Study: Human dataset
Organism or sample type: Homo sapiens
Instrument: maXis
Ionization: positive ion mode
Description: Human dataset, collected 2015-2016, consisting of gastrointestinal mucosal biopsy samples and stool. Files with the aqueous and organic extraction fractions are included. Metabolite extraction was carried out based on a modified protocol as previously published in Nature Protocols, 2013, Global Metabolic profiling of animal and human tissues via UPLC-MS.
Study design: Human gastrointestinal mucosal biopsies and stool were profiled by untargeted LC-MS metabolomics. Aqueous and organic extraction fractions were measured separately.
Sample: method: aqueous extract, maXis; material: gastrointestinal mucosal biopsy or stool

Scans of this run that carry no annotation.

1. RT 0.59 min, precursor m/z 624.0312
331.952: 2%
351.958: 1%
393.969: 3%
413.976: 2%
415.970: 2%
455.985: 3%
475.992: 3%
477.988: 5%
540.004: 13%
541.006: 2%
558.015: 4%
622.029: 100%
624.030: 2%

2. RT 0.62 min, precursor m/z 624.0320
289.943: 1%
331.952: 2%
351.959: 1%
393.970: 3%
413.975: 2%
415.971: 2%
455.985: 2%
475.991: 3%
477.987: 5%
540.005: 12%
541.006: 2%
558.014: 3%
622.029: 100%
624.033: 2%

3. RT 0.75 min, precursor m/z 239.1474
93.976: 11%
105.072: 15%
106.984: 16%
107.060: 79%
108.050: 14%
116.962: 13%
118.068: 17%
118.918: 15%
120.082: 12%
120.951: 13%
129.105: 12%
134.891: 12%
135.969: 15%
136.932: 26%
137.992: 13%
146.098: 13%
148.992: 12%
151.996: 16%
154.944: 14%
155.001: 16%
156.002: 47%
156.069: 15%
157.003: 19%
165.978: 14%
168.057: 12%
169.935: 11%
170.913: 29%
181.035: 14%
185.080: 100%
186.084: 66%
187.911: 14%
188.925: 15%
190.921: 14%
193.923: 13%
219.044: 27%
220.052: 11%

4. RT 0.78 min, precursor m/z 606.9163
97.031: 9%
136.061: 100%
158.052: 10%
186.069: 17%
186.128: 9%
188.072: 9%
214.072: 10%
224.974: 9%
248.075: 9%
250.879: 9%
258.064: 9%
272.085: 12%
287.138: 9%
287.963: 10%
294.824: 10%
296.958: 9%
311.828: 9%
312.836: 12%
316.947: 12%
329.012: 9%
329.838: 9%
330.856: 9%
348.854: 10%
367.852: 14%
395.841: 9%
425.213: 9%
428.005: 11%
444.872: 10%
447.875: 10%
464.899: 11%
471.876: 9%
524.294: 9%
540.974: 11%
544.994: 9%
560.903: 13%
578.917: 12%

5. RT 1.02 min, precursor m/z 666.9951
127.035: 3%
136.059: 3%
146.004: 4%
167.848: 4%
178.005: 4%
182.985: 3%
203.084: 3%
234.908: 3%
250.045: 3%
270.125: 3%
271.915: 3%
308.041: 3%
312.920: 3%
324.223: 3%
336.947: 3%
344.905: 3%
353.093: 3%
393.962: 4%
411.972: 3%
415.984: 4%
417.189: 3%
417.757: 3%
442.971: 3%
475.987: 4%
477.985: 3%
498.002: 3%
540.006: 13%
541.002: 4%
545.890: 3%
597.409: 3%
609.132: 3%
620.552: 3%
620.844: 3%
622.026: 100%
623.030: 13%
624.172: 3%

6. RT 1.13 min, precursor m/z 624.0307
289.943: 1%
331.952: 2%
351.958: 1%
393.969: 3%
413.975: 2%
415.971: 2%
455.986: 2%
475.991: 3%
477.988: 5%
540.004: 11%
541.007: 2%
558.013: 4%
622.028: 100%
624.029: 2%

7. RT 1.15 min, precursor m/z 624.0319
289.943: 1%
331.952: 2%
351.959: 1%
393.970: 3%
413.974: 2%
415.971: 2%
455.985: 2%
475.991: 3%
477.987: 5%
540.005: 12%
541.007: 1%
558.014: 4%
622.029: 100%
624.031: 2%

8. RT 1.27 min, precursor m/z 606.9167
97.025: 6%
115.057: 7%
119.036: 8%
123.118: 6%
136.032: 7%
136.061: 100%
137.062: 26%
148.062: 7%
164.054: 12%
173.090: 11%
200.934: 8%
232.077: 8%
261.154: 7%
283.900: 7%
287.957: 6%
293.018: 7%
308.816: 7%
312.871: 7%
330.842: 12%
347.850: 10%
359.113: 7%
367.913: 7%
370.430: 6%
371.839: 6%
377.905: 7%
382.972: 7%
409.935: 7%
449.901: 7%
454.957: 7%
457.271: 9%
464.890: 13%
469.754: 8%
478.944: 7%
495.158: 8%
542.903: 6%
560.924: 8%

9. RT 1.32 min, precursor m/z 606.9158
80.030: 9%
119.033: 10%
136.061: 100%
136.092: 10%
137.056: 10%
137.073: 9%
164.059: 13%
178.073: 13%
184.068: 11%
191.077: 9%
201.975: 9%
231.073: 10%
232.079: 18%
235.997: 10%
287.957: 11%
288.845: 9%
311.158: 10%
315.951: 9%
319.871: 9%
337.207: 12%
339.265: 9%
347.842: 9%
355.203: 11%
366.909: 9%
370.197: 9%
375.929: 10%
384.927: 9%
393.886: 9%
395.774: 12%
408.927: 9%
429.837: 10%
446.881: 16%
458.994: 11%
460.516: 10%
558.197: 9%
560.913: 19%

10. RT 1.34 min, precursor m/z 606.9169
108.041: 10%
110.080: 11%
136.062: 100%
137.066: 11%
164.053: 12%
177.064: 12%
178.077: 15%
227.126: 14%
231.073: 13%
307.131: 12%
310.366: 13%
315.951: 10%
329.838: 12%
330.846: 20%
337.145: 13%
346.786: 11%
347.849: 12%
353.883: 14%
368.909: 10%
372.982: 11%
382.447: 11%
395.932: 13%
404.066: 11%
407.843: 12%
427.877: 10%
428.025: 13%
433.144: 11%
446.881: 18%
447.891: 23%
464.891: 17%
474.860: 20%
475.879: 20%
520.025: 12%
560.903: 11%
561.924: 13%
596.948: 11%

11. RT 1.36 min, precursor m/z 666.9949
169.001: 3%
177.978: 2%
212.023: 3%
223.141: 2%
248.977: 3%
258.105: 3%
269.926: 4%
274.059: 3%
319.143: 2%
336.944: 2%
350.048: 2%
351.957: 3%
390.984: 2%
391.979: 3%
393.326: 3%
415.977: 3%
426.156: 3%
431.776: 3%
455.984: 4%
475.988: 4%
477.981: 4%
497.966: 2%
535.127: 3%
540.002: 11%
541.000: 3%
558.016: 8%
597.118: 3%
602.025: 4%
619.868: 2%
622.028: 100%
623.028: 21%
624.031: 3%
625.016: 3%
627.028: 3%
629.487: 3%
646.987: 2%

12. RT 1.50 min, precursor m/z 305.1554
64.064: 7%
107.085: 8%
109.104: 8%
110.074: 9%
117.072: 7%
119.081: 7%
121.023: 9%
130.046: 8%
131.045: 6%
136.062: 7%
144.076: 8%
152.961: 8%
159.088: 6%
160.884: 7%
178.071: 6%
178.922: 8%
186.107: 8%
187.057: 9%
190.048: 6%
193.122: 6%
203.174: 6%
206.134: 6%
208.883: 7%
214.855: 6%
226.910: 7%
239.891: 7%
240.878: 10%
240.988: 9%
255.919: 8%
258.035: 9%
258.885: 11%
270.815: 7%
280.907: 7%
281.905: 7%
294.818: 7%
305.155: 100%

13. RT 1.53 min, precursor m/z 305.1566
109.876: 5%
113.034: 7%
116.956: 6%
119.031: 5%
130.046: 5%
136.060: 11%
137.066: 7%
143.971: 5%
148.055: 5%
149.060: 5%
149.133: 6%
157.069: 5%
160.937: 6%
185.013: 5%
191.930: 7%
193.044: 6%
198.924: 5%
202.871: 5%
204.085: 7%
204.863: 6%
215.044: 6%
218.862: 5%
219.083: 6%
220.881: 7%
245.891: 6%
253.100: 5%
258.890: 6%
260.047: 6%
270.874: 5%
271.961: 5%
272.135: 5%
273.044: 5%
276.913: 6%
283.893: 6%
294.050: 6%
305.155: 100%

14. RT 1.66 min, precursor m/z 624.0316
289.942: 1%
331.952: 2%
351.958: 1%
393.968: 3%
413.975: 2%
415.971: 2%
455.985: 3%
475.992: 3%
477.987: 5%
540.004: 12%
541.006: 2%
558.014: 4%
622.029: 100%
624.030: 2%

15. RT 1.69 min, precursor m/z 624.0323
289.942: 1%
331.952: 2%
351.959: 1%
393.968: 3%
413.975: 2%
415.971: 2%
455.986: 2%
475.992: 3%
477.987: 5%
540.005: 11%
541.006: 1%
558.014: 4%
622.029: 100%
624.031: 2%

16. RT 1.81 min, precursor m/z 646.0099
141.996: 8%
229.116: 8%
266.008: 8%
274.343: 7%
329.174: 7%
339.210: 8%
344.906: 9%
350.863: 10%
352.876: 6%
365.090: 7%
374.897: 7%
379.204: 6%
384.245: 7%
387.161: 7%
407.149: 6%
423.289: 8%
427.236: 7%
455.984: 8%
464.980: 8%
478.814: 10%
482.816: 6%
495.140: 6%
497.040: 6%
498.255: 10%
500.351: 7%
504.879: 8%
519.327: 10%
520.560: 8%
524.194: 7%
530.072: 7%
544.364: 7%
550.754: 6%
566.819: 6%
594.086: 7%
602.990: 7%
644.013: 100%

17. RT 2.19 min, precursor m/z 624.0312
289.941: 1%
331.952: 2%
351.958: 2%
393.968: 4%
413.976: 2%
415.970: 2%
455.986: 3%
457.981: 1%
475.992: 3%
477.987: 5%
540.005: 12%
541.005: 2%
558.014: 4%
622.029: 100%
624.032: 2%

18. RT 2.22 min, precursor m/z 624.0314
331.952: 2%
351.959: 2%
393.969: 3%
413.975: 2%
415.970: 2%
455.985: 2%
475.992: 3%
477.987: 5%
540.005: 12%
541.006: 1%
558.015: 4%
622.029: 100%
624.030: 2%

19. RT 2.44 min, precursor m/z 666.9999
129.107: 4%
183.962: 4%
186.962: 4%
245.135: 4%
262.148: 5%
274.922: 4%
285.950: 3%
311.168: 4%
326.001: 3%
332.225: 4%
340.163: 3%
351.952: 4%
360.844: 4%
386.172: 4%
396.051: 4%
415.973: 4%
452.066: 5%
455.996: 4%
477.978: 4%
529.720: 3%
533.795: 4%
538.914: 3%
540.008: 14%
558.021: 5%
570.198: 4%
582.019: 4%
602.017: 5%
603.034: 4%
606.250: 4%
621.750: 3%
622.027: 100%
622.112: 4%
623.027: 22%
648.991: 4%
650.719: 3%
656.507: 4%

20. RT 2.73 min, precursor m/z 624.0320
331.952: 2%
351.958: 1%
393.968: 3%
413.975: 2%
415.970: 2%
455.985: 3%
475.991: 3%
477.987: 4%
540.004: 11%
541.005: 1%
558.014: 4%
622.029: 100%
624.031: 2%

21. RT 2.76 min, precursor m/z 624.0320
289.942: 1%
331.952: 2%
351.958: 1%
393.969: 3%
413.975: 2%
415.970: 2%
455.985: 3%
475.992: 3%
477.987: 5%
540.004: 13%
541.006: 2%
558.014: 4%
622.028: 100%
624.032: 2%

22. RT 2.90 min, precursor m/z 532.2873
110.069: 7%
129.105: 10%
130.094: 9%
158.090: 18%
158.993: 7%
173.127: 7%
175.119: 22%
183.141: 8%
185.125: 15%
201.063: 7%
208.117: 8%
209.093: 7%
210.146: 7%
211.096: 7%
217.137: 9%
229.127: 27%
244.166: 8%
246.159: 8%
251.767: 7%
257.926: 8%
267.202: 9%
287.141: 34%
303.149: 9%
314.120: 7%
316.195: 8%
317.218: 11%
336.157: 11%
342.217: 9%
346.661: 8%
358.172: 8%
365.222: 8%
369.230: 9%
372.219: 8%
420.221: 8%
432.730: 8%
532.288: 100%

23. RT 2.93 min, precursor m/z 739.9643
101.071: 27%
159.113: 27%
161.089: 100%
169.061: 18%
171.075: 31%
175.068: 36%
186.083: 34%
187.107: 26%
189.087: 82%
195.072: 20%
200.103: 23%
228.096: 61%
242.150: 19%
250.171: 20%
270.140: 80%
271.148: 34%
287.134: 39%
288.156: 21%
296.135: 26%
309.120: 22%
311.045: 23%
338.157: 21%
356.808: 18%
374.169: 24%
410.299: 19%
412.147: 26%
444.197: 32%
483.255: 22%
497.227: 24%
559.792: 28%
576.586: 20%
595.323: 29%
622.017: 20%
644.009: 26%
685.838: 19%
737.796: 20%

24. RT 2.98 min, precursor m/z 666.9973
110.072: 6%
133.037: 5%
136.081: 4%
148.057: 5%
167.995: 5%
183.152: 6%
187.149: 5%
195.116: 4%
221.126: 5%
300.838: 5%
327.154: 5%
330.846: 5%
338.186: 4%
366.177: 6%
379.793: 6%
383.174: 4%
390.752: 7%
399.802: 5%
450.985: 5%
454.211: 5%
462.993: 6%
477.990: 5%
522.293: 5%
523.930: 6%
526.303: 4%
540.005: 10%
553.052: 4%
558.019: 4%
560.321: 6%
589.680: 4%
602.009: 6%
605.262: 5%
612.816: 5%
622.027: 100%
622.306: 5%
623.026: 26%

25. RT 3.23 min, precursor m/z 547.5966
101.071: 18%
110.071: 23%
129.101: 100%
155.078: 38%
156.114: 16%
159.114: 16%
167.123: 15%
177.113: 16%
181.131: 15%
183.146: 20%
191.085: 16%
199.079: 24%
199.108: 66%
200.172: 15%
209.136: 22%
213.073: 15%
220.117: 17%
227.103: 48%
228.114: 21%
230.152: 23%
237.137: 22%
258.088: 27%
281.157: 28%
297.030: 15%
304.670: 16%
312.948: 16%
371.211: 17%
378.165: 16%
394.711: 16%
396.965: 16%
403.675: 16%
409.118: 16%
446.748: 19%
455.284: 19%
508.140: 15%
540.812: 16%

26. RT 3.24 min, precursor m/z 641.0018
98.060: 13%
129.101: 21%
144.084: 13%
152.038: 13%
159.076: 13%
181.097: 14%
186.126: 13%
195.108: 19%
225.090: 14%
227.102: 13%
234.098: 14%
244.164: 16%
258.150: 17%
266.034: 15%
323.205: 31%
325.280: 13%
342.175: 13%
374.254: 13%
393.979: 17%
395.183: 17%
420.892: 14%
426.185: 19%
441.190: 14%
455.929: 13%
469.508: 13%
474.206: 16%
521.997: 13%
536.273: 13%
540.184: 14%
543.821: 13%
562.024: 16%
572.298: 13%
602.021: 100%
603.014: 29%
632.982: 13%
640.994: 20%

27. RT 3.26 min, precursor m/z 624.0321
289.942: 1%
331.952: 2%
351.959: 1%
393.969: 3%
413.974: 2%
415.971: 2%
455.986: 3%
475.992: 3%
477.988: 6%
540.005: 12%
541.007: 1%
558.015: 4%
622.029: 100%
624.032: 2%

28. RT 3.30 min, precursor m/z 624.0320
331.952: 1%
351.959: 1%
393.969: 3%
413.974: 2%
415.970: 2%
455.986: 2%
475.992: 2%
477.988: 5%
540.004: 12%
541.008: 1%
558.014: 3%
622.029: 100%
624.031: 2%

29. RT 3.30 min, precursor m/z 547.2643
110.072: 11%
120.064: 13%
127.085: 11%
129.102: 89%
130.105: 16%
155.080: 47%
156.089: 11%
173.096: 14%
181.130: 14%
183.148: 25%
185.127: 12%
197.128: 11%
199.107: 100%
200.170: 13%
209.091: 12%
212.140: 12%
224.101: 13%
227.101: 58%
228.171: 12%
230.150: 16%
258.089: 21%
259.091: 11%
267.180: 12%
274.020: 12%
325.151: 12%
359.130: 14%
373.092: 11%
377.150: 20%
381.173: 11%
408.250: 10%
434.191: 16%
454.266: 11%
471.711: 12%
472.204: 10%
510.733: 10%
544.229: 12%

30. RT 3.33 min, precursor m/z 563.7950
110.070: 20%
127.085: 54%
129.102: 100%
130.086: 22%
141.101: 20%
147.111: 20%
155.080: 39%
157.085: 19%
169.096: 31%
173.129: 34%
181.096: 21%
185.090: 25%
199.106: 43%
201.069: 37%
201.123: 29%
226.115: 47%
227.102: 50%
230.150: 32%
238.119: 24%
240.130: 33%
250.116: 19%
252.134: 25%
254.152: 19%
255.154: 19%
258.146: 36%
268.131: 23%
270.131: 19%
272.164: 37%
312.106: 20%
312.152: 23%
326.165: 35%
367.142: 26%
374.173: 31%
397.175: 29%
448.200: 20%
494.223: 21%

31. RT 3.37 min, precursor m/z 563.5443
116.069: 32%
127.086: 42%
129.103: 78%
130.082: 30%
141.102: 100%
155.080: 76%
169.095: 32%
171.110: 25%
173.075: 32%
173.128: 35%
199.107: 70%
201.070: 43%
208.110: 21%
209.092: 22%
212.137: 40%
215.101: 21%
222.124: 21%
227.101: 95%
240.132: 25%
250.114: 26%
252.132: 22%
254.148: 45%
257.159: 21%
258.141: 27%
259.129: 26%
268.128: 38%
270.139: 26%
298.146: 35%
312.155: 27%
341.179: 37%
358.240: 24%
367.146: 28%
427.159: 35%
440.203: 20%
486.200: 24%
504.312: 22%

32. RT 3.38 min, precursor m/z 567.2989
110.072: 25%
129.102: 77%
136.074: 26%
141.102: 44%
155.084: 55%
161.095: 31%
167.082: 52%
169.095: 74%
173.072: 33%
187.145: 28%
197.128: 37%
199.106: 56%
200.109: 25%
201.066: 34%
201.118: 29%
209.092: 34%
215.103: 25%
222.123: 26%
226.116: 44%
227.100: 100%
230.150: 46%
240.137: 39%
252.134: 28%
257.159: 56%
268.125: 28%
275.168: 38%
286.139: 30%
358.212: 26%
367.145: 35%
399.170: 38%
427.157: 36%
504.317: 33%
526.174: 25%
527.236: 25%
543.807: 27%
544.311: 41%

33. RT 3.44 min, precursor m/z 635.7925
101.071: 23%
120.079: 100%
129.101: 40%
131.105: 20%
133.175: 17%
175.117: 29%
181.101: 17%
184.081: 23%
195.113: 22%
207.111: 49%
215.114: 22%
217.096: 16%
236.110: 18%
259.781: 16%
274.142: 28%
276.138: 19%
282.986: 16%
286.113: 19%
299.099: 21%
318.141: 19%
328.101: 18%
331.211: 16%
343.150: 25%
360.194: 17%
363.165: 20%
374.965: 23%
386.161: 16%
414.182: 23%
417.213: 21%
418.226: 19%
434.245: 16%
438.955: 16%
488.660: 16%
504.248: 43%
570.801: 17%
633.334: 20%

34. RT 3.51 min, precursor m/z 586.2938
110.068: 31%
120.066: 22%
128.092: 22%
129.066: 25%
129.102: 100%
136.076: 60%
155.078: 42%
156.011: 55%
157.104: 20%
161.075: 31%
173.058: 21%
173.091: 22%
173.125: 21%
178.116: 19%
183.150: 24%
198.133: 25%
199.104: 64%
227.102: 48%
228.096: 22%
230.150: 88%
231.153: 43%
240.136: 20%
270.179: 22%
285.020: 27%
301.140: 22%
307.003: 36%
325.223: 25%
343.234: 43%
367.228: 22%
377.143: 33%
487.230: 25%
516.251: 25%
521.757: 23%
558.011: 32%
559.345: 19%
564.304: 22%

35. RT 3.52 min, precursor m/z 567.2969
92.050: 3%
108.043: 10%
129.104: 7%
130.016: 5%
130.086: 3%
147.076: 3%
155.080: 9%
156.011: 100%
157.012: 6%
167.080: 3%
169.092: 4%
171.110: 5%
187.108: 5%
199.106: 11%
201.068: 7%
211.146: 5%
212.139: 5%
227.099: 6%
228.105: 3%
230.148: 5%
250.117: 4%
252.133: 4%
256.125: 4%
258.142: 4%
268.130: 3%
272.155: 3%
275.167: 6%
285.019: 86%
286.020: 9%
287.015: 17%
312.148: 3%
322.183: 3%
427.161: 4%
540.249: 3%
543.809: 4%
556.809: 3%

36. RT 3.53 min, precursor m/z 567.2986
92.049: 4%
108.044: 12%
116.071: 3%
127.088: 6%
129.101: 11%
141.101: 4%
155.080: 7%
156.011: 100%
157.014: 5%
169.096: 5%
173.071: 4%
173.128: 4%
181.093: 3%
183.149: 5%
199.107: 4%
201.069: 3%
209.089: 3%
226.115: 3%
227.102: 9%
228.110: 3%
230.145: 4%
250.117: 3%
254.151: 4%
258.140: 5%
268.123: 4%
285.020: 89%
285.163: 3%
286.020: 8%
287.016: 15%
295.175: 3%
312.157: 3%
341.181: 3%
414.241: 3%
427.163: 2%
437.233: 4%
548.295: 3%

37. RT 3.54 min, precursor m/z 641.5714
115.086: 17%
126.058: 19%
127.086: 19%
129.101: 100%
155.082: 28%
156.012: 16%
171.118: 16%
198.123: 55%
199.105: 55%
199.131: 21%
209.133: 14%
212.137: 25%
216.135: 54%
217.135: 20%
224.108: 14%
226.117: 51%
227.102: 41%
230.150: 32%
256.163: 25%
269.124: 34%
297.188: 23%
298.188: 14%
310.182: 16%
315.201: 64%
316.210: 19%
358.989: 15%
370.172: 28%
377.145: 18%
382.214: 18%
498.264: 27%
515.290: 15%
529.244: 16%
540.316: 22%
575.837: 15%
602.019: 27%
611.349: 24%

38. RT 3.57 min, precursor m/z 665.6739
106.050: 37%
129.103: 43%
136.075: 28%
147.113: 23%
155.079: 19%
156.012: 87%
157.014: 38%
169.098: 21%
199.111: 33%
201.068: 19%
215.036: 21%
226.115: 30%
227.101: 37%
254.150: 31%
268.130: 28%
286.021: 21%
286.137: 24%
298.119: 23%
323.173: 24%
326.175: 24%
342.184: 21%
357.202: 26%
371.134: 21%
388.673: 19%
415.728: 26%
416.234: 20%
427.164: 37%
466.220: 34%
468.245: 22%
492.774: 21%
493.273: 21%
543.284: 21%
617.950: 24%
622.027: 100%
622.948: 20%
625.970: 20%

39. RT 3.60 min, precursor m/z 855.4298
129.103: 59%
198.122: 24%
199.106: 31%
216.132: 100%
217.131: 11%
226.117: 23%
227.103: 27%
227.137: 30%
230.146: 12%
256.164: 22%
258.092: 13%
280.165: 17%
287.207: 13%
297.188: 34%
298.193: 10%
309.005: 11%
315.201: 63%
316.207: 22%
324.162: 14%
370.166: 12%
377.147: 58%
412.246: 10%
498.261: 27%
514.296: 10%
540.308: 14%
575.826: 13%
593.331: 11%
594.264: 16%
594.777: 12%
603.239: 10%
611.350: 17%
794.378: 12%
812.398: 10%
836.461: 14%
837.462: 18%
855.437: 12%

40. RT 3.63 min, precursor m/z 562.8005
110.070: 14%
119.047: 14%
129.103: 74%
136.075: 100%
137.081: 18%
141.098: 16%
147.111: 20%
155.081: 49%
169.133: 15%
173.076: 15%
173.127: 12%
183.145: 17%
195.114: 14%
197.129: 25%
221.093: 12%
227.101: 20%
230.148: 13%
231.155: 13%
233.163: 17%
237.121: 15%
240.131: 15%
277.153: 17%
283.125: 13%
284.131: 13%
290.142: 19%
316.150: 12%
318.145: 29%
319.170: 17%
329.212: 13%
393.215: 21%
437.201: 27%
464.282: 12%
486.255: 16%
492.280: 18%
493.289: 15%
499.187: 14%
